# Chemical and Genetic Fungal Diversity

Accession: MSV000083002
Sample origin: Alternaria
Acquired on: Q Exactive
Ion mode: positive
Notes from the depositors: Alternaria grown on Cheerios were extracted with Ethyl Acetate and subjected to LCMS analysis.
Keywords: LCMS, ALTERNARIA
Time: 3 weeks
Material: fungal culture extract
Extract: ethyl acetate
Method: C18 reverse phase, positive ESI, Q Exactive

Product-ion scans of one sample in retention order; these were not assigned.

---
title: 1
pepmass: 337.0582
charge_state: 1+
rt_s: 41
mzs: [158.9849, 168.9685, 184.1692, 186.9795, 204.9902, 223.0007, 240.9659, 243.0055, 273.0164, 274.0187, 281.0241, 291.0269, 296.0322, 314.0188]
intensities: [7, 4, 12, 7, 42, 28, 6, 8, 100, 7, 4, 17, 51, 7]

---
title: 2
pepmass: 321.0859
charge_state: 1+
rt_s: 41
mzs: [69.9785, 139.0723, 151.0724, 212.9981, 227.0137, 239.0332, 256.9074, 257.0439, 258.0471, 274.9194, 275.0547, 276.0580, 280.0279, 280.0588, 281.0239]
intensities: [8, 4, 7, 7, 9, 6, 7, 100, 6, 4, 66, 4, 12, 8, 46]

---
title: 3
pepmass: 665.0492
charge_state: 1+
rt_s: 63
mzs: [328.0809, 343.0212, 344.0239, 345.0186, 383.1391, 384.1425, 439.2018, 440.2048, 495.2649, 496.2686, 551.3277, 552.3286, 608.4000]
intensities: [4, 100, 22, 97, 6, 13, 12, 19, 16, 44, 4, 17, 10]

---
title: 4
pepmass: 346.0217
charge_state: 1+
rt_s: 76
mzs: [86.0962, 102.0911, 123.1168, 146.1171, 346.0217]
intensities: [4, 23, 6, 4, 100]

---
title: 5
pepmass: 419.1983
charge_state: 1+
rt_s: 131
mzs: [121.0281, 151.0726, 165.0882, 205.0805, 237.1065, 249.1065, 250.1091, 419.1988]
intensities: [5, 7, 6, 49, 14, 100, 7, 13]

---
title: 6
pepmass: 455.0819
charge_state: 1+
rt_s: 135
mzs: [116.1069, 121.0282, 122.0315, 218.9761, 259.0072, 277.0179, 301.1403, 413.2655, 414.2660]
intensities: [11, 100, 5, 5, 8, 5, 5, 30, 12]

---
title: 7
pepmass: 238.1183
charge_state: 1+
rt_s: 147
mzs: [122.0599, 125.0234, 142.0497, 148.1117, 151.0750, 153.0907, 164.1068, 181.0856, 192.1002, 192.1131, 196.0956, 197.0807, 198.1123, 220.1086, 221.0786, 221.1118, 238.1198]
intensities: [7, 4, 4, 4, 8, 10, 21, 6, 6, 14, 7, 6, 100, 97, 4, 5, 60]

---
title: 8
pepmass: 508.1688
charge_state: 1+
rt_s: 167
mzs: [168.0415, 239.0780, 248.0889, 249.0918, 283.0685, 284.0712]
intensities: [13, 7, 100, 4, 82, 6]

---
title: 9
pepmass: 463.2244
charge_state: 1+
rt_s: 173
mzs: [205.0806, 237.1067, 249.1067, 250.1096, 463.2242]
intensities: [18, 13, 100, 6, 26]

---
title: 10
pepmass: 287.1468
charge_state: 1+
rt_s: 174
mzs: [113.0595, 151.0724, 163.0724, 165.0882, 181.0830, 195.0984, 195.1132, 225.1091]
intensities: [44, 20, 100, 7, 32, 12, 7, 16]

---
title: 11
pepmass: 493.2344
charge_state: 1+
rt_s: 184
mzs: [205.0806, 217.0806, 237.1066, 249.1067, 250.1094, 261.1067, 279.1171, 399.1707, 431.1977, 463.2242, 493.2336]
intensities: [13, 7, 8, 100, 5, 6, 15, 6, 25, 20, 5]

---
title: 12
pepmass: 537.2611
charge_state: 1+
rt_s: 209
mzs: [205.0806, 217.0804, 237.1066, 249.1066, 261.1066, 281.1328, 293.1328, 325.1587, 337.1588, 475.2239, 476.2256, 507.2503]
intensities: [21, 5, 14, 60, 47, 5, 26, 15, 36, 100, 11, 21]

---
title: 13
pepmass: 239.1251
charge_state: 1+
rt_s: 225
mzs: [163.0723, 177.0879, 198.1121, 209.1141]
intensities: [100, 11, 26, 7]

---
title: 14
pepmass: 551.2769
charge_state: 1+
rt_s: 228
mzs: [205.0805, 237.1066, 249.1066, 293.1327, 325.1587, 337.1587, 338.1613, 369.1847, 551.2767]
intensities: [13, 7, 38, 28, 31, 100, 8, 12, 40]

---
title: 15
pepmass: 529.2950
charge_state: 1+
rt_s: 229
mzs: [151.0724, 153.0881, 163.0724, 165.0880, 177.0880, 178.0921, 179.1039, 183.0987, 195.0986, 207.0986, 208.1019, 209.1146, 211.1300, 223.1298, 225.1089, 227.1248, 237.1089, 239.1247, 241.1404, 253.1403, 269.1352, 271.1509, 283.1509, 284.1536, 301.1612, 315.1768, 357.1640, 389.1893, 401.1895, 433.2156, 497.2684]
intensities: [10, 13, 18, 60, 82, 5, 5, 15, 72, 100, 7, 10, 4, 25, 17, 5, 11, 22, 8, 16, 11, 8, 57, 5, 15, 9, 8, 4, 5, 17, 7]

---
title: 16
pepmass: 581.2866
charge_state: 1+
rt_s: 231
mzs: [173.0544, 205.0805, 249.1067, 261.1067, 293.1328, 325.1586, 337.1588, 338.1619, 369.1849, 519.2503, 520.2527, 551.2768, 552.2794, 581.2864]
intensities: [7, 24, 55, 50, 38, 14, 81, 7, 27, 100, 14, 39, 6, 9]

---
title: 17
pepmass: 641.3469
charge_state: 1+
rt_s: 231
mzs: [102.0912, 265.1406, 337.1588, 338.1615, 399.1953]
intensities: [6, 22, 100, 8, 13]

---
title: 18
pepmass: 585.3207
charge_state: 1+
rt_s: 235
mzs: [165.0880, 177.0880, 195.0986, 196.1020, 207.0985, 271.1510, 283.1508, 289.1610, 301.1609, 377.2133]
intensities: [86, 22, 100, 4, 31, 7, 21, 5, 6, 4]

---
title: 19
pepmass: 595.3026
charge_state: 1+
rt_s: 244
mzs: [114.0545, 151.0724, 173.0543, 177.0881, 194.1170, 196.0941, 205.0805, 207.0986, 217.0805, 219.0965, 249.1066, 261.1068, 281.1325, 293.1317, 309.1777, 310.1477, 331.1595, 337.1587, 338.1628, 367.1707, 369.1848, 370.1867, 381.1849, 383.1982, 413.2110, 458.1968, 490.2237, 531.2518, 563.2756, 564.2774, 595.3021]
intensities: [1, 8, 3, 5, 1, 3, 3, 6, 3, 1, 12, 2, 1, 2, 13, 3, 2, 23, 2, 1, 11, 1, 3, 1, 7, 1, 4, 2, 11, 1, 100]

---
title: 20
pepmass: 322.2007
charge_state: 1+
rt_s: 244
mzs: [71.0855, 81.0698, 83.0490, 86.0599, 93.0698, 95.0854, 99.0803, 105.0700, 107.0854, 119.0853, 121.1010, 133.1008, 138.0912, 139.0388, 151.1118, 162.0908, 163.0746, 164.1067, 173.1320, 175.1483, 178.1225, 179.1064, 190.0859, 199.1312, 206.1172, 219.1376, 223.0960, 224.1275, 258.1844, 260.2007, 261.0593, 286.1794, 287.1629, 304.1902, 305.1725, 322.1984]
intensities: [10, 10, 9, 27, 12, 13, 8, 8, 8, 10, 8, 11, 7, 25, 12, 11, 8, 9, 8, 9, 16, 22, 15, 10, 49, 18, 7, 8, 16, 9, 7, 21, 11, 58, 12, 100]

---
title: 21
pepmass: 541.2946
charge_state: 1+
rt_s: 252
mzs: [165.0880, 177.0880, 195.0986, 207.0985, 208.1017, 227.1245, 253.1403, 269.1350, 283.1508, 284.1534, 301.1611, 315.1769]
intensities: [14, 87, 20, 100, 4, 4, 5, 5, 65, 4, 19, 5]

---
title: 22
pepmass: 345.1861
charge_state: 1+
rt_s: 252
mzs: [118.0497, 163.0723, 177.0880, 186.1122, 207.0986, 226.1222, 235.1686, 239.1247, 269.1351]
intensities: [5, 54, 100, 28, 59, 30, 4, 9, 5]

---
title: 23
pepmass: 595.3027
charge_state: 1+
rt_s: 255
mzs: [249.1067, 281.1325, 293.1327, 325.1587, 337.1587, 338.1613, 369.1847, 595.3018]
intensities: [30, 7, 24, 14, 100, 7, 33, 44]

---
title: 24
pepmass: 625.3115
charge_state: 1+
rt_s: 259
mzs: [177.0879, 207.0986, 217.0805, 249.1066, 250.1095, 261.1066, 279.1171, 293.1328, 337.1587, 338.1611, 367.1691, 369.1847, 399.1953, 531.2503, 563.2759, 564.2781, 595.3023, 596.3049, 625.3121]
intensities: [5, 7, 34, 100, 6, 22, 9, 13, 93, 8, 36, 35, 18, 11, 84, 13, 40, 7, 19]

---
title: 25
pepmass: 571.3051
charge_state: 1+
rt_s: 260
mzs: [151.0724, 163.0723, 165.0880, 177.0879, 195.0986, 207.0984, 208.1018, 225.1090, 239.1246, 253.1402, 269.1351, 283.1507, 284.1549, 301.1611, 315.1769, 325.1587]
intensities: [4, 17, 15, 82, 23, 100, 5, 11, 12, 9, 11, 62, 4, 20, 4, 7]

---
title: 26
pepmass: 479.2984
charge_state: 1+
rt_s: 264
mzs: [67.0542, 81.0698, 85.0647, 93.0697, 95.0491, 95.0855, 107.0854, 109.1010, 113.0595, 119.0854, 121.1010, 123.0801, 125.0957, 133.1011, 143.1064, 145.1010, 147.1166, 157.1008, 159.1166, 161.1323, 175.1112, 221.1529, 255.1743, 265.1578, 267.2101, 273.1844, 283.1694, 301.1795, 397.2733, 407.2565, 415.2834, 425.2679, 439.2443, 443.2780, 461.2900, 479.2952]
intensities: [29, 43, 100, 22, 21, 24, 27, 82, 84, 21, 22, 23, 18, 20, 20, 27, 39, 19, 45, 19, 21, 26, 19, 18, 27, 21, 37, 24, 32, 31, 45, 87, 34, 86, 91, 86]

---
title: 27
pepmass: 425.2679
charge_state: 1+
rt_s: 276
mzs: [67.0542, 81.0698, 85.0646, 93.0697, 95.0490, 95.0853, 107.0853, 109.0646, 111.0802, 113.0595, 119.0853, 121.0646, 123.0802, 125.0959, 137.0959, 145.1009, 147.0802, 157.1008, 159.0801, 161.0957, 169.1007, 171.1165, 173.0957, 223.1476, 227.1425, 247.1480, 265.1583, 267.1736, 283.1688, 293.1890, 295.2043, 349.2165, 389.2459, 407.2562, 408.2596, 425.2649]
intensities: [9, 8, 26, 7, 8, 11, 7, 8, 8, 16, 7, 10, 14, 7, 28, 7, 7, 7, 18, 10, 7, 7, 8, 8, 7, 13, 38, 7, 28, 12, 13, 10, 20, 59, 11, 100]

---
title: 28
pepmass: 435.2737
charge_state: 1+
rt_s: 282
mzs: [69.0699, 81.0698, 83.0490, 85.0647, 93.0698, 95.0854, 97.0647, 105.0697, 107.0854, 109.0647, 109.1011, 111.0803, 119.0853, 121.1009, 123.0803, 123.1166, 133.1010, 135.1168, 145.1008, 147.1166, 149.0961, 149.1323, 151.1114, 159.0768, 159.1166, 161.1321, 165.1271, 175.1116, 177.0888, 177.1272, 217.1221, 261.1484, 381.2427, 399.2529, 417.2641, 418.2639]
intensities: [28, 94, 31, 29, 79, 81, 70, 37, 85, 34, 52, 33, 62, 73, 32, 34, 58, 52, 31, 63, 26, 41, 30, 30, 32, 36, 44, 28, 36, 31, 29, 32, 33, 69, 100, 30]

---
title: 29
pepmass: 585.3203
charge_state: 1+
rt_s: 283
mzs: [165.0880, 177.0879, 195.0986, 207.0985, 253.1402, 271.1509, 283.1508, 289.1614, 301.1612]
intensities: [81, 50, 100, 52, 5, 7, 30, 5, 8]

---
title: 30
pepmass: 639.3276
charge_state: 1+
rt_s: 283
mzs: [165.0880, 177.0879, 195.0986, 207.0984, 217.0804, 249.1065, 261.1066, 281.1328, 283.1511, 293.1326, 310.1478, 325.1583, 337.1586, 338.1626, 367.1696, 369.1845, 381.1844, 383.2003, 413.2107, 534.2498, 575.2762, 607.3022, 639.3275]
intensities: [7, 8, 4, 8, 2, 9, 5, 3, 1, 12, 3, 4, 28, 2, 1, 11, 4, 1, 7, 3, 3, 4, 100]

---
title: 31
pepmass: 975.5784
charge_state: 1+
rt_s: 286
mzs: [387.2130, 485.2863, 513.2811, 514.2847]
intensities: [15, 16, 100, 13]

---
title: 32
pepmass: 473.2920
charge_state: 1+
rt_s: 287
mzs: [69.0699, 71.0491, 81.0698, 83.0854, 93.0697, 95.0854, 97.0648, 99.0803, 107.0854, 109.0647, 109.1011, 111.0803, 119.0852, 120.0806, 121.1010, 123.0802, 123.1167, 127.0752, 133.1009, 139.1116, 145.1011, 161.0959, 165.1271, 177.0894, 189.0909, 217.1228, 311.2000, 329.2105, 376.2202, 392.2218, 410.2321, 428.2413, 437.2292, 437.2721, 455.2770, 473.2939]
intensities: [44, 74, 73, 60, 38, 68, 36, 33, 64, 57, 37, 64, 33, 35, 66, 94, 40, 62, 31, 32, 31, 39, 62, 33, 66, 34, 32, 100, 33, 55, 45, 33, 42, 32, 69, 66]

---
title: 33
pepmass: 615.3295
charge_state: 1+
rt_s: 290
mzs: [163.0723, 165.0880, 177.0879, 195.0986, 207.0985, 208.1017, 209.1140, 223.1298, 225.1090, 237.1084, 239.1246, 253.1402, 269.1349, 271.1508, 283.1508, 284.1534, 301.1610, 377.2135, 521.2679]
intensities: [86, 22, 94, 35, 100, 5, 4, 5, 50, 4, 21, 14, 9, 6, 52, 4, 20, 6, 5]

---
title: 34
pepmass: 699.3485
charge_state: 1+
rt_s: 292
mzs: [163.0724, 177.0882, 207.0987, 261.1067, 293.1328, 325.1588, 337.1588, 338.1624, 369.1849, 413.2096, 575.2762, 576.2778, 607.3024, 608.3052, 637.3123, 639.3279, 640.3296, 651.3279, 652.3305, 669.3384]
intensities: [4, 7, 9, 46, 49, 20, 100, 8, 13, 6, 51, 8, 100, 17, 7, 25, 5, 27, 5, 7]

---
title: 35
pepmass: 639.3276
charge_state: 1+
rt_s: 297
mzs: [293.1327, 325.1586, 326.1611, 337.1586, 338.1613, 639.3277]
intensities: [49, 58, 4, 100, 8, 31]

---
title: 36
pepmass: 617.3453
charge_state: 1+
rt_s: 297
mzs: [75.0440, 163.0723, 165.0880, 177.0880, 178.0922, 193.0830, 195.0986, 207.0985, 208.1019, 209.1151, 211.1300, 223.1297, 225.1090, 237.1089, 239.1246, 241.1403, 253.1404, 255.1197, 269.1353, 271.1510, 283.1508, 284.1543, 289.1613, 301.1611, 313.1612, 433.2145]
intensities: [5, 11, 46, 78, 7, 4, 80, 100, 10, 5, 5, 24, 13, 32, 22, 5, 30, 7, 17, 13, 49, 8, 9, 8, 19, 4]

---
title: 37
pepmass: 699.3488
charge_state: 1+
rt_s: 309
mzs: [177.0880, 207.0989, 261.1065, 291.1170, 293.1328, 305.1327, 323.1434, 325.1585, 337.1588, 338.1622, 355.1691, 367.1690, 368.1708, 369.1846, 399.1951, 575.2753, 607.3025, 637.3119, 638.3148, 639.3328, 651.3260, 669.3384]
intensities: [4, 5, 28, 22, 21, 4, 10, 20, 100, 8, 11, 97, 7, 31, 27, 8, 24, 83, 14, 6, 9, 12]

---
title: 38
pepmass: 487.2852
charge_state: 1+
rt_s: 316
mzs: [123.0818, 161.0958, 311.1998, 313.2163, 373.2169, 389.2465, 401.2122, 407.2571, 409.2727, 445.2936, 451.2641, 468.2783, 469.2750, 470.2783, 487.2884]
intensities: [8, 4, 13, 4, 8, 8, 8, 17, 7, 6, 6, 13, 100, 17, 36]

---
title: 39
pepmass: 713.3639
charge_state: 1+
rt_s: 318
mzs: [177.0879, 207.0985, 261.1065, 337.1586, 338.1608, 369.1847, 413.2108, 651.3277, 652.3300, 683.3528]
intensities: [10, 12, 8, 55, 5, 24, 11, 100, 20, 15]

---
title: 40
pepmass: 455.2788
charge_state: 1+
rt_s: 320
mzs: [69.0699, 71.0491, 71.0855, 81.0698, 83.0854, 85.0645, 93.0698, 95.0854, 97.0646, 99.0803, 105.0697, 107.0853, 109.0646, 109.1010, 111.0803, 119.0854, 121.1010, 123.0803, 123.1167, 133.1009, 135.1168, 137.0960, 145.1009, 159.1165, 161.1322, 171.1167, 173.0957, 225.1271, 265.1578, 281.1527, 283.1687, 311.1995, 413.3064, 419.2575, 436.2547, 437.2679]
intensities: [40, 23, 33, 52, 30, 22, 32, 51, 40, 42, 20, 42, 45, 67, 26, 32, 38, 21, 38, 26, 25, 34, 22, 20, 20, 20, 74, 24, 31, 29, 53, 26, 53, 65, 21, 100]
